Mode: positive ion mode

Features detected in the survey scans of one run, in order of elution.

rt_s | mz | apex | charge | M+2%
611 | 156.971 | 1.1e1 | - | -
611 | 143.039 | 7.1e0 | - | -
611 | 113.015 | 1.2e1 | - | -
611 | 111.120 | 8.1e0 | - | -
613 | 149.947 | 6.1e0 | - | -
614 | 153.985 | 1.2e1 | - | -
614 | 243.879 | 7.1e0 | - | -
614 | 149.947 | 6.1e0 | - | -
615 | 186.953 | 3.3e1 | - | -
616 | 360.289 | 4.6e1 | - | -
616 | 135.118 | 1.9e1 | - | -
616 | 112.518 | 1.4e1 | - | -
617 | 346.280 | 4.7e1 | - | -
617 | 569.196 | 1.6e1 | - | -
617 | 112.962 | 9.1e0 | - | -
618 | 571.211 | 1.9e1 | - | -
618 | 354.252 | 5.9e1 | - | -
618 | 335.243 | 4.3e1 | - | -
618 | 366.120 | 3.9e1 | - | -
618 | 368.124 | 3.2e1 | - | -
618 | 515.291 | 3.0e1 | - | -
618 | 367.625 | 2.9e1 | - | -
618 | 705.280 | 2.4e1 | - | -
618 | 243.208 | 1.6e1 | - | -
618 | 111.522 | 1.5e1 | - | -
618 | 539.241 | 9.1e0 | - | -
619 | 695.339 | 3.5e1 | - | -
619 | 390.297 | 3.4e1 | - | -
619 | 677.322 | 2.4e1 | - | -
619 | 159.961 | 1.4e1 | - | -
619 | 261.214 | 4.9e1 | - | -
619 | 158.000 | 3.1e1 | - | -
619 | 154.992 | 1.4e1 | - | -
620 | 366.617 | 1.2e1 | - | -
621 | 130.968 | 3.6e1 | - | -
621 | 425.262 | 1.1e1 | - | -
622 | 367.631 | 2.0e1 | - | -
622 | 404.318 | 4.9e1 | - | -
622 | 405.313 | 1.7e1 | - | -
623 | 151.100 | 7.1e0 | - | -
623 | 169.978 | 1.2e1 | - | -
624 | 158.003 | 3.2e1 | - | -
624 | 397.222 | 7.1e0 | - | -
625 | 159.965 | 8.1e0 | - | -
626 | 101.075 | 8.1e0 | - | -
627 | 112.518 | 1.0e1 | - | -
627 | 130.972 | 2.9e1 | - | -
627 | 111.522 | 2.3e1 | - | -
627 | 117.958 | 1.1e1 | - | -
628 | 492.233 | 5.2e1 | - | -
628 | 540.268 | 2.6e1 | - | -
628 | 143.963 | 1.5e1 | - | -
628 | 126.962 | 7.6e0 | - | -
629 | 128.954 | 3.3e1 | - | -
629 | 540.257 | 2.8e1 | - | -
629 | 137.964 | 1.0e1 | - | -
629 | 333.138 | 7.1e0 | - | -
629 | 186.955 | 4.3e1 | - | -
629 | 335.245 | 2.7e1 | - | -
629 | 541.253 | 9.7e0 | - | -
629 | 142.968 | 9.1e0 | - | -
631 | 156.973 | 9.1e0 | - | -
631 | 366.357 | 9.2e0 | - | -
631 | 144.983 | 6.1e0 | - | -
632 | 111.522 | 2.6e1 | - | -
632 | 100.015 | 1.0e1 | - | -
633 | 112.522 | 1.5e1 | - | -
633 | 101.079 | 9.1e0 | - | -
634 | 130.010 | 1.8e1 | - | -
634 | 141.001 | 1.2e1 | - | -
634 | 117.965 | 1.1e1 | - | -
634 | 113.019 | 1.0e1 | - | -
634 | 112.518 | 1.5e1 | - | -
635 | 730.230 | 5.8e1 | - | -
635 | 700.295 | 5.4e1 | - | -
635 | 367.130 | 2.7e1 | - | -
635 | 143.965 | 2.1e1 | - | -
635 | 731.219 | 3.2e1 | - | -
635 | 701.284 | 2.7e1 | - | -
635 | 733.252 | 1.4e1 | - | -
636 | 156.965 | 1.1e1 | - | -
636 | 497.277 | 1.9e1 | - | -
636 | 113.015 | 1.4e1 | - | -
636 | 101.075 | 6.1e0 | - | -
637 | 111.525 | 2.0e1 | - | -
637 | 648.139 | 6.1e0 | - | -
637 | 335.242 | 5.9e1 | - | -
637 | 186.953 | 3.0e1 | - | -
638 | 139.991 | 3.0e1 | - | -
639 | 498.288 | 7.1e0 | - | -
639 | 128.954 | 3.2e1 | - | -
640 | 304.288 | 1.3e1 | - | -
640 | 130.009 | 2.0e1 | - | -
641 | 153.982 | 8.3e0 | - | -
641 | 143.964 | 2.4e1 | - | -
642 | 366.349 | 9.9e0 | - | -
643 | 130.968 | 3.2e1 | - | -
643 | 130.014 | 1.9e1 | - | -
643 | 452.216 | 1.5e1 | - | -
643 | 117.968 | 7.1e0 | - | -
